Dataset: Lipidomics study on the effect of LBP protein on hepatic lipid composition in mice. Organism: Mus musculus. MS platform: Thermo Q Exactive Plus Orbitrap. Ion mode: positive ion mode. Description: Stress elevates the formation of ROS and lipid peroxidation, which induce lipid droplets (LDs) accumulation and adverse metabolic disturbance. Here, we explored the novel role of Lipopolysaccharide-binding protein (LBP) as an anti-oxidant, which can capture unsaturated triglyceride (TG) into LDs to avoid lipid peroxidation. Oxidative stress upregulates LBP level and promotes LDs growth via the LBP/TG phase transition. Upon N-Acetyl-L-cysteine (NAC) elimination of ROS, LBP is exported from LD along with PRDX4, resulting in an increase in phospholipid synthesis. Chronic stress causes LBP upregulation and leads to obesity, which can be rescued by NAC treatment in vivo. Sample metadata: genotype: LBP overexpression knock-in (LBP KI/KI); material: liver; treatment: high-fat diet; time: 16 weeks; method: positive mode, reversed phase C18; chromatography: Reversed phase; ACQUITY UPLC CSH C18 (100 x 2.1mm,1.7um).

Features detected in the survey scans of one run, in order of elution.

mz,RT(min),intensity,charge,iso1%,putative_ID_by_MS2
527.1607,0.89,7.2e6,1,20,
707.2252,0.89,4.2e6,1,27,
365.1068,0.91,3.0e7,1,13,
633.1894,0.91,7.7e6,1,26,
269.0891,0.91,5.2e6,1,10,
258.1112,0.93,4.8e7,1,9,
360.1513,0.93,7.9e6,1,13,
268.1051,0.93,7.0e6,1,12,C10H13N5O4 [M+H]+
522.2052,0.93,4.9e6,1,27,
211.0699,0.93,4.3e6,-,-,C7H12N2O4 [M+Na]+
543.1345,0.93,4.2e6,1,25,
359.2052,0.93,2.6e6,1,16,
325.1141,0.93,2.5e6,1,20,
307.0450,0.94,2.4e8,1,11,
291.0710,0.94,6.6e7,1,11,
381.0808,0.94,3.1e7,1,14,
244.0802,0.94,1.4e7,1,8,
575.1270,0.94,1.0e7,1,24,C20H24KN8O10+
250.0945,0.94,9.4e6,1,10,
559.1532,0.94,7.6e6,1,23,C20H24N8NaO10+
427.1103,0.94,5.0e6,1,15,
469.0988,0.94,3.4e6,1,23,
323.0401,0.94,3.0e6,-,-,
533.3278,0.96,3.9e6,1,28,
280.0931,0.98,3.3e7,1,9,C8H20NO6P [M+Na]+
260.0542,0.98,7.9e6,1,10,
203.0535,0.98,6.8e6,1,7,
257.1482,0.98,4.9e6,1,9,C10H22N2NaO4+
265.1128,0.98,3.5e6,1,12,C12H17N4OS+
219.0276,1.01,2.6e6,-,-,
296.0670,1.03,9.9e7,1,8,C8H20NO6P [M+K]+
425.1375,1.11,1.1e7,1,25,
387.1814,1.11,6.8e6,1,23,
393.2872,1.16,2.7e6,1,23,
897.7340,1.16,2.7e6,-,-,
432.2397,1.18,5.6e6,1,25,C24H34NO6+
477.3818,1.18,4.0e6,1,33,
453.1692,1.21,1.2e7,1,27,
415.2130,1.21,9.8e6,1,26,
460.2712,1.21,4.5e6,1,25,
274.2751,1.25,5.8e7,1,17,
318.3015,1.25,9.7e6,1,19,
606.2988,1.54,7.9e6,1,34,
568.3424,1.57,1.7e7,1,33,LPC 22:6; C30H50NO7P [M+H]+
582.2983,1.61,1.2e7,1,32,
526.2953,1.61,3.4e6,1,30,LPE 22:6; C27H44NO7P [M+H]+
544.3423,1.63,3.9e7,1,32,LPC 20:4; C28H50NO7P [M+H]+
566.3243,1.63,5.6e6,1,30,
494.3264,1.65,5.6e6,1,29,
558.2981,1.68,6.1e6,1,30,
520.3423,1.70,2.8e7,1,29,LPC 18:2; C26H50NO7P [M+H]+
502.2951,1.70,7.3e6,1,26,
542.3244,1.70,4.1e6,1,31,C26H50NO7P [M+Na]+
546.3582,1.84,6.6e6,1,31,LPC 20:3; C28H52NO7P [M+H]+
534.2978,2.06,1.6e7,1,25,
496.3418,2.09,2.4e8,1,27,LPC 16:0; C24H50NO7P [M+H]+
518.3239,2.09,3.2e7,1,28,
1013.6590,2.09,3.7e6,1,54,C48H100N2NaO14P2+
522.3577,2.15,2.9e7,1,31,LPC 18:1; C26H52NO7P [M+H]+
544.3400,2.15,5.0e6,1,26,C26H52NNaO7P+
454.2948,2.17,7.4e6,1,24,LPE 16:0; C21H44NO7P [M+H]+
480.3109,2.29,5.8e6,1,27,LPE 18:1; C23H46NO7P [M+H]+
280.2648,2.59,4.4e6,1,19,
524.3736,2.91,9.4e7,1,29,LPC 18:0; C26H54NO7P [M+H]+
546.3555,2.91,1.1e7,1,30,
562.3294,2.91,2.5e6,1,29,
256.2645,2.98,3.4e6,1,17,
482.3264,3.09,1.9e7,1,26,
282.2803,3.14,2.6e7,1,20,
563.5536,3.14,3.6e6,1,37,
431.3862,3.34,6.5e6,1,26,
228.1970,3.34,5.5e6,1,13,C13H26NO2+
408.3102,3.34,5.2e6,1,25,
431.3863,3.64,4.2e6,1,25,
228.1970,3.64,3.3e6,1,15,C13H26NO2+
310.3118,4.57,3.3e6,1,20,
391.2860,4.91,3.2e6,1,27,
413.2681,4.91,2.6e6,1,27,
338.3429,6.12,4.9e7,1,24,
675.6794,6.12,9.1e6,1,48,
360.3249,6.12,3.1e6,1,23,
876.8046,6.14,3.1e6,1,60,TG 52:2; C55H102O6 [M+NH4]+
876.8049,7.36,2.8e6,-,-,TG 52:2; C55H102O6 [M+NH4]+
854.5735,7.63,3.0e6,1,57,PC 42:10; C50H80NO8P [M+H]+
804.5577,7.65,4.6e6,1,49,C46H78NO8P [M+H]+
512.5062,7.74,4.1e6,1,36,
876.5636,7.90,6.0e6,1,49,
599.5064,7.90,3.8e6,1,44,
881.5188,7.90,2.9e6,1,52,
830.5731,7.93,9.5e6,1,54,
780.5571,7.97,1.1e7,1,50,C44H78NO8P [M+H]+
876.8042,7.97,5.7e6,1,57,
874.7892,7.97,3.5e6,1,55,
804.5569,8.02,7.1e6,1,49,PC 38:7; C46H78NO8P [M+H]+
902.5787,8.02,4.8e6,1,49,PI 38:5; C47H81O13P [M+NH4]+
625.5220,8.02,2.8e6,1,45,
730.5415,8.04,2.7e6,1,48,C40H77NO8P+
784.5164,8.07,2.8e6,1,47,PS 36:4; C42H74NO10P [M+H]+
756.5570,8.18,1.2e7,1,45,
806.5723,8.23,5.1e7,1,52,C46H81NO8P+
828.5542,8.23,6.2e6,1,54,C46H80NO8P [M+Na]+
782.5730,8.41,2.5e7,1,48,
804.5553,8.41,2.7e6,1,53,
876.8047,8.46,5.5e6,1,55,TG 52:2; C55H102O6 [M+NH4]+
874.7897,8.46,3.2e6,1,60,
832.5890,8.50,4.3e6,1,54,C48H82NO8P [M+H]+
756.5571,8.62,1.6e7,1,47,
806.5724,8.71,1.0e9,1,51,C46H81NO8P+
828.5540,8.71,6.2e7,1,51,C46H80NO8P [M+Na]+
1612.1361,8.71,1.9e7,1,98,
201.6399,8.71,1.2e7,2,15,
844.5277,8.71,6.7e6,1,45,
201.8906,8.71,6.2e6,-,-,
201.6460,8.71,6.2e6,-,-,
896.5425,8.71,5.6e6,1,47,
1634.1179,8.71,5.5e6,1,118,
829.0565,8.71,5.2e6,1,25,
201.8967,8.71,3.0e6,-,-,
832.5880,8.82,1.0e8,1,54,C48H82NO8P [M+H]+
854.5699,8.82,1.3e7,1,50,C48H82NO8P [M+Na]+
725.5598,8.85,1.2e7,1,45,
703.5779,8.87,1.0e8,1,45,
706.5412,8.87,3.8e6,1,42,PC 30:0; C38H76NO8P [M+H]+
836.5468,8.91,2.1e7,1,51,PS 40:6; C46H78NO10P [M+H]+
876.8038,8.91,8.1e6,1,58,TG 52:2; C55H102O6 [M+NH4]+
874.7890,8.91,5.0e6,1,58,
369.3529,8.91,4.5e6,-,-,C27H45+
902.8200,8.91,2.8e6,1,55,TG 54:3; C57H104O6 [M+NH4]+
536.1675,8.98,5.5e6,1,50,
732.5569,9.00,5.4e7,1,42,
804.5540,9.00,3.1e7,1,50,
786.5071,9.00,4.4e6,1,51,
820.5284,9.00,3.0e6,1,48,
764.5258,9.03,1.4e8,1,46,PE 38:6; C43H74NO8P [M+H]+
782.5722,9.05,2.0e9,1,49,
904.5939,9.05,1.0e8,1,51,
627.5375,9.05,6.2e7,1,41,
1564.1359,9.05,5.3e7,1,100,
887.5672,9.05,2.8e7,1,58,
1546.0897,9.05,1.1e7,1,102,
1669.1324,9.05,7.0e6,1,108,
1651.0839,9.05,5.2e6,1,90,
909.5498,9.09,5.4e6,1,67,
1590.1530,9.09,4.3e6,1,95,
820.5875,9.11,2.9e6,-,-,
808.5876,9.13,2.3e8,1,51,
790.5408,9.13,3.2e7,1,50,PE 40:7; C45H76NO8P [M+H]+
466.5364,9.13,5.8e6,1,28,
830.5696,9.15,2.8e7,1,53,
846.5441,9.15,3.4e6,1,53,
540.5369,9.19,5.3e6,1,35,
880.5945,9.22,2.7e6,1,43,C45H83O13P [M+NH4]+
834.5292,9.22,2.7e6,1,50,
603.5364,9.22,2.5e6,1,36,
758.5719,9.24,1.3e9,1,46,C42H81NO8P+
812.5464,9.24,3.4e7,1,48,
1516.1351,9.24,2.9e7,1,92,
781.0557,9.24,4.4e6,1,22,
577.5212,9.24,2.7e6,1,36,
780.5538,9.26,5.4e7,1,48,C42H80NO8P [M+Na]+
876.8023,9.26,5.9e6,1,49,
1538.1173,9.26,5.5e6,1,105,
796.5281,9.26,5.5e6,1,55,
769.5633,9.26,3.9e6,2,86,
874.7894,9.26,3.4e6,1,72,
1159.3359,9.26,2.8e6,2,118,
848.5423,9.28,3.3e6,1,49,
820.5882,9.30,6.1e6,1,59,C47H83NO8P+
834.6024,9.30,4.3e6,1,51,PC 40:6; C48H84NO8P [M+H]+
705.5937,9.33,2.6e6,1,48,C39H82N2O6P+
784.5879,9.35,1.3e8,1,48,
806.5704,9.35,1.8e7,1,51,
740.5258,9.37,7.1e7,1,46,PE 36:4; C41H74NO8P [M+H]+
762.5076,9.37,9.6e6,1,46,C41H74NO8P [M+Na]+
766.5415,9.48,5.9e7,1,49,PE 38:5; C43H76NO8P [M+H]+
788.5222,9.48,9.2e6,1,46,
796.5884,9.48,4.8e6,1,51,
830.5702,9.50,6.7e6,1,52,
808.5874,9.52,5.2e7,1,47,
906.6101,9.52,8.9e6,1,50,PI 38:3; C47H85O13P [M+NH4]+
629.5536,9.52,6.1e6,1,48,
911.5654,9.52,3.3e6,1,48,
889.5834,9.52,2.8e6,1,53,
784.5884,9.55,4.1e8,1,49,
806.5702,9.55,4.2e7,1,50,
822.5442,9.55,4.7e6,1,51,
1568.1702,9.55,3.0e6,1,93,
807.0718,9.55,2.8e6,1,25,
876.8040,9.57,5.6e6,1,62,TG 52:2; C55H102O6 [M+NH4]+
874.7893,9.57,3.5e6,1,68,
874.5581,9.57,3.2e6,1,50,
716.5259,9.59,1.2e7,1,43,PE 34:2; C39H74NO8P [M+H]+
746.5728,9.59,4.9e6,1,49,C41H80NO8P [M+H]+
748.5311,9.59,2.8e6,1,50,
810.6038,9.64,2.8e7,1,50,C46H84NO8P [M+H]+
796.5883,9.64,9.8e6,1,53,C45H83NO8P+
832.5862,9.64,4.5e6,1,52,
742.5417,9.68,1.2e7,1,44,PE 36:3; C41H76NO8P [M+H]+
768.5941,9.78,2.8e6,1,49,C44H83NO7P+
766.5422,9.84,5.2e6,1,48,PE 38:5; C43H76NO8P [M+H]+
794.6095,9.84,3.4e6,1,49,C46H84NO7P [M+H]+
772.5888,9.87,8.0e6,1,44,C43H82NO8P [M+H]+
876.8043,9.87,4.0e6,1,59,TG 52:2; C55H102O6 [M+NH4]+
834.6041,9.89,2.7e8,1,53,C48H84NO8P [M+H]+
856.5857,9.89,3.6e7,1,56,C48H84NNaO8P+
810.6042,9.89,1.5e7,1,53,C46H84NO8P [M+H]+
872.5597,9.89,4.3e6,1,53,
924.5738,9.89,3.3e6,1,58,
742.5420,9.89,3.3e6,1,45,PE 36:3; C41H76NO8P [M+H]+
208.6477,9.89,3.1e6,2,15,
860.6198,9.91,3.0e6,1,57,
724.5312,9.94,5.5e6,1,42,
734.5731,10.08,7.4e7,1,44,
756.5552,10.08,9.5e6,1,44,
731.6101,10.12,8.1e6,1,46,C41H84N2O6P+
610.1869,10.15,1.9e7,1,58,
850.5576,10.15,6.2e6,1,48,
798.6039,10.15,3.5e6,1,44,C45H85NO8P+
782.5698,10.17,6.1e7,1,48,
783.0714,10.17,6.5e6,-,-,
876.8036,10.17,5.9e6,1,60,TG 52:2; C55H102O6 [M+NH4]+
798.5438,10.17,5.7e6,1,44,
1542.1490,10.17,5.1e6,1,107,
874.7888,10.17,3.6e6,-,-,
1162.3606,10.17,2.9e6,2,129,
771.5779,10.17,2.8e6,2,102,
760.5880,10.19,8.5e8,1,47,C42H82NO8P [M+H]+
1520.1670,10.19,1.6e7,1,81,
1570.1827,10.21,1.6e7,1,108,
1592.1644,10.21,3.1e6,1,77,
810.6036,10.23,1.1e9,1,51,C46H84NO8P [M+H]+
792.5569,10.23,5.0e7,1,50,PE 40:6; C45H78NO8P [M+H]+
1620.1988,10.23,1.8e7,1,101,
202.6475,10.23,1.2e7,2,14,
202.6535,10.23,7.4e6,2,14,
202.8981,10.23,5.8e6,-,-,
202.9043,10.23,3.7e6,-,-,
1602.1488,10.23,3.1e6,1,157,
814.5385,10.23,2.9e6,1,46,
832.5855,10.25,4.4e7,1,54,
836.6193,10.25,1.8e7,1,56,
1642.1804,10.25,2.8e6,1,126,
821.5930,10.25,2.6e6,2,104,
848.5592,10.27,4.3e6,1,55,
833.0871,10.27,3.5e6,-,-,
1237.8869,10.27,2.6e6,1,41,
900.5730,10.29,3.2e6,1,49,
494.5680,10.32,1.0e7,1,36,
560.5035,10.36,3.4e6,1,42,
538.5217,10.36,3.0e6,1,36,Cer 34:1;O2; C34H67NO3 [M+H]+
663.4993,10.36,2.5e6,1,48,
786.6042,10.45,7.0e8,1,50,C44H85NO8P+
808.5857,10.45,6.8e7,1,49,
663.4571,10.45,2.8e7,1,46,
764.5779,10.45,1.5e7,1,52,
680.4837,10.45,1.2e7,1,47,
708.5157,10.45,1.1e7,1,57,
750.5623,10.45,1.0e7,1,56,
1572.1999,10.45,7.7e6,1,100,
809.0874,10.45,5.7e6,1,25,
824.5600,10.45,5.6e6,1,47,
876.5738,10.45,5.6e6,1,57,
813.6219,10.45,5.1e6,1,29,
1594.1823,10.45,4.7e6,1,106,
797.5927,10.45,2.7e6,2,117,
1201.3856,10.45,2.6e6,2,155,
685.4389,10.47,3.2e6,1,50,
613.4833,10.54,7.3e6,1,40,
718.5416,10.54,6.1e6,1,42,PE 34:1; C39H76NO8P [M+H]+
608.5279,10.56,7.1e6,1,43,
768.5571,10.58,2.5e8,1,48,
790.5385,10.58,2.7e7,1,49,
1536.1059,10.58,1.4e7,1,94,
876.8037,10.58,6.0e6,1,55,TG 52:2; C55H102O6 [M+NH4]+
1558.0871,10.58,4.7e6,1,112,
794.5728,10.58,3.7e6,1,50,PE 40:5; C45H80NO8P [M+H]+
874.7891,10.58,3.5e6,1,65,
806.5120,10.58,3.1e6,1,41,
812.5212,10.60,3.1e6,1,47,
639.4992,10.67,7.6e6,1,45,
634.5440,10.67,5.5e6,1,42,
836.6176,10.70,1.4e7,1,51,
876.8048,10.70,2.8e6,1,64,TG 52:2; C55H102O6 [M+NH4]+
902.5898,10.72,2.9e6,1,55,
812.6200,10.74,1.8e8,1,53,C46H87NO8P+
834.6016,10.74,3.2e7,1,49,
850.5759,10.74,3.3e6,1,62,
774.6040,10.76,4.3e6,1,50,
1456.8943,10.76,2.5e6,1,75,
744.5571,10.79,2.4e7,1,45,
766.5393,10.79,4.1e6,1,50,
824.6199,10.81,3.1e6,1,52,C47H86NO8P [M+H]+
746.6095,10.88,3.3e6,1,48,
679.4733,10.90,7.8e6,1,49,
663.4991,10.92,3.5e7,1,46,
658.5445,10.92,2.8e7,1,46,DG 38:6; C41H68O5 [M+NH4]+
686.5756,10.92,5.6e6,1,49,
689.5151,10.97,4.3e6,1,47,
876.8050,10.97,2.6e6,1,63,TG 52:2; C55H102O6 [M+NH4]+
684.5599,10.99,4.0e6,1,48,DG 40:7; C43H70O5 [M+NH4]+
770.5736,11.06,5.1e6,1,48,PE 38:3; C43H80NO8P [M+H]+
838.6365,11.06,3.9e6,1,49,
812.6205,11.10,3.1e6,1,50,PC 38:3; C46H86NO8P [M+H]+
684.2070,11.13,1.6e7,1,67,
752.5631,11.15,4.1e6,1,49,
762.6049,11.27,1.1e7,1,48,C42H85NO8P+
639.4992,11.29,1.7e7,1,43,
634.5441,11.29,1.3e7,1,44,
655.4735,11.29,3.5e6,1,41,
662.5745,11.29,2.9e6,1,43,
785.6572,11.31,4.2e6,1,49,C45H89N2O6P [M+H]+
759.6409,11.34,1.3e7,1,49,C43H87N2O6P [M+H]+
665.5148,11.34,9.2e6,1,43,
660.5595,11.34,7.7e6,1,46,DG 38:5; C41H70O5 [M+NH4]+
589.4829,11.34,7.0e6,1,41,C35H66O5 [M+Na]+
584.5275,11.34,4.8e6,1,37,DG 32:1; C35H66O5 [M+NH4]+
781.6238,11.34,3.1e6,1,49,
788.6197,11.36,1.0e8,1,49,C44H86NO8P [M+H]+
810.6016,11.36,1.8e7,1,47,
838.6357,11.40,4.6e6,1,55,
814.6354,11.47,5.7e6,1,50,PC 38:2; C46H88NO8P [M+H]+
522.5994,11.52,9.0e6,1,40,
631.4724,11.54,1.1e7,1,43,
1208.0070,11.54,3.4e6,1,85,
575.5052,11.54,3.4e6,1,40,
615.4980,11.56,7.5e7,1,42,
610.5433,11.56,6.2e7,1,41,
638.5731,11.56,1.1e7,1,41,
313.2746,11.56,4.1e6,1,18,
337.2746,11.56,3.3e6,1,25,
641.5144,11.63,4.7e7,1,42,
636.5597,11.63,3.8e7,1,44,DG 36:3; C39H70O5 [M+NH4]+
657.4887,11.63,7.8e6,1,40,
664.5910,11.63,6.4e6,1,48,
746.5735,11.70,3.2e6,1,46,
641.5155,11.81,4.7e6,1,44,C39H70O5 [M+Na]+
667.5313,11.89,3.9e6,1,46,C41H72O5 [M+Na]+
662.5761,11.89,2.9e6,1,47,DG 38:4; C41H72O5 [M+NH4]+
480.5165,12.09,2.9e6,1,36,
758.2259,12.19,1.0e7,1,72,
876.8059,12.33,2.6e6,1,60,TG 52:2; C55H102O6 [M+NH4]+
813.6882,12.42,2.3e7,1,53,C47H94N2O6P+
591.4989,12.42,6.0e6,1,40,
835.6702,12.42,5.5e6,1,56,C47H93N2NaO6P+
667.5303,12.47,1.2e7,1,49,
662.5750,12.47,1.0e7,1,47,DG 38:4; C41H72O5 [M+NH4]+
612.5590,12.49,1.0e8,1,42,DG 34:1; C37H70O5 [M+NH4]+
617.5141,12.49,8.6e7,1,42,C37H70NaO5+
787.6719,12.49,6.9e7,1,52,
640.5891,12.49,1.4e7,1,46,
1212.0392,12.49,1.3e7,1,79,
809.6539,12.49,1.2e7,1,47,
633.4885,12.49,1.2e7,1,40,
577.5211,12.49,1.1e7,1,44,C37H69O4+
313.2748,12.49,9.0e6,1,21,C19H37O3+
595.5321,12.49,3.0e6,1,43,
339.2906,12.51,1.0e7,1,22,C21H39O3+
1238.0548,12.53,5.1e6,1,86,
876.8047,12.53,3.5e6,1,61,TG 52:2; C55H102O6 [M+NH4]+
643.5301,12.55,6.1e7,1,42,
638.5752,12.55,5.4e7,1,43,
659.5045,12.55,9.1e6,1,43,
666.6068,12.55,9.0e6,1,47,
603.5376,12.55,3.6e6,1,46,C39H72O5 [M+H-H2O]+
1264.0707,12.55,3.2e6,1,87,
669.5468,12.69,2.7e6,1,41,
801.6890,13.06,5.8e6,1,52,
832.2450,13.13,5.3e6,1,84,
508.5479,13.29,6.9e6,1,39,
647.4627,13.41,9.3e6,1,46,
619.5308,13.52,4.6e6,1,40,
815.7042,13.57,1.0e7,1,54,C47H96N2O6P+
671.5622,13.57,3.5e6,1,44,
666.6070,13.57,2.5e6,1,49,DG 38:2; C41H76O5 [M+NH4]+
645.5464,13.59,6.8e6,1,46,
640.5911,13.59,3.5e6,1,45,DG 36:1; C39H74O5 [M+NH4]+
670.6149,13.80,6.7e6,1,49,
648.6329,13.80,4.9e6,1,47,Cer 42:2;O2; C42H81NO3 [M+H]+
644.5990,13.87,9.3e6,1,46,
622.6169,13.87,7.2e6,1,45,Cer 40:1;O2; C40H79NO3 [M+H]+
604.6062,13.87,2.8e6,1,46,Cer 40:1;O2; C40H79NO3 [M+H-H2O]+
906.2640,13.92,4.5e6,1,90,
269.2275,14.10,3.3e7,1,23,
814.6754,14.24,3.2e6,1,58,
819.6304,14.26,2.6e6,1,57,
536.5793,14.40,5.0e6,1,41,
647.5624,14.51,2.6e6,1,44,
980.2838,14.61,3.9e6,1,95,
672.6306,14.84,3.8e6,1,47,
650.6487,14.84,3.0e6,1,44,Cer 42:1;O2; C42H83NO3 [M+H]+
812.6593,14.95,1.3e7,1,60,
817.6143,14.95,1.2e7,1,58,
795.6327,14.95,4.2e6,1,56,
840.6910,14.95,3.9e6,1,62,
269.2276,15.12,3.8e6,1,20,
1054.3035,15.18,3.8e6,1,103,
1467.0123,15.44,9.3e6,1,85,
599.5066,15.44,7.1e6,1,42,
1471.9665,15.44,3.1e6,1,87,
1129.3223,15.60,4.0e6,1,99,
